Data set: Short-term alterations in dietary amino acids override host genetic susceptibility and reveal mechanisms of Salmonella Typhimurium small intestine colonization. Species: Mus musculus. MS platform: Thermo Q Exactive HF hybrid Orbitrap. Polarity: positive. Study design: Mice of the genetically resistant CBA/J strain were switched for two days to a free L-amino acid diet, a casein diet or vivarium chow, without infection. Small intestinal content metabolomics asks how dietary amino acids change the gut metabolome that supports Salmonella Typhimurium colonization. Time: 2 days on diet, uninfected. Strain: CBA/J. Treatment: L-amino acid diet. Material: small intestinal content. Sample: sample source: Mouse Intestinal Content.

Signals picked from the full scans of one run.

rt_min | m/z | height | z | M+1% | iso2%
6.06 | 73.0841 | 2.9e6 | - | - | -
6.06 | 121.0647 | 9.5e5 | - | - | -
6.06 | 331.1973 | 7.6e5 | - | - | -
6.06 | 363.1547 | 1.6e6 | 1 | 22 | -
6.06 | 184.0854 | 1.2e6 | - | - | -
6.06 | 490.2869 | 1.0e6 | - | - | -
6.07 | 80.1313 | 2.6e6 | - | - | -
6.07 | 260.1604 | 1.2e6 | 1 | 13 | -
6.08 | 663.8977 | 3.1e6 | 2 | 72 | -
6.08 | 330.2020 | 7.8e5 | - | - | -
6.08 | 519.1569 | 1.2e6 | 1 | 21 | -
6.08 | 859.4250 | 7.9e5 | 1 | 49 | -
6.08 | 345.2130 | 5.5e5 | 1 | 30 | -
6.09 | 363.1693 | 1.1e6 | 1 | 18 | -
6.09 | 349.1391 | 1.5e6 | - | - | -
6.09 | 294.1544 | 9.8e5 | 1 | 11 | -
6.09 | 447.2235 | 8.8e5 | - | - | -
6.09 | 664.9005 | 8.7e5 | 1 | 8 | -
6.09 | 232.1178 | 6.2e5 | - | - | -
6.09 | 276.1375 | 5.3e5 | - | - | -
6.09 | 454.1582 | 3.6e6 | 1 | 18 | 4
6.09 | 162.1124 | 3.3e6 | - | - | -
6.09 | 316.1865 | 9.7e5 | 1 | 26 | -
6.09 | 854.2250 | 9.5e5 | 1 | 38 | 13
6.09 | 311.1316 | 8.9e5 | - | - | -
6.10 | 795.4301 | 1.3e6 | 1 | 39 | -
6.10 | 250.1284 | 1.2e6 | - | - | -
6.10 | 695.1332 | 1.5e6 | 1 | 25 | 10
6.11 | 182.0871 | 5.6e5 | - | - | -
6.11 | 73.0841 | 1.9e6 | - | - | -
6.11 | 81.0340 | 1.4e6 | - | - | -
6.12 | 158.0924 | 1.0e6 | - | - | -
6.12 | 734.4555 | 5.6e5 | - | - | -
6.12 | 70.0651 | 1.5e6 | - | - | -
6.12 | 229.1546 | 7.6e5 | - | - | -
6.13 | 359.0611 | 2.1e6 | - | - | -
6.13 | 138.0550 | 1.7e6 | 1 | 10 | -
6.13 | 866.4037 | 8.5e5 | 1 | 46 | 15
6.13 | 375.2235 | 7.3e5 | - | - | -
6.13 | 366.0947 | 8.9e5 | 1 | 20 | -
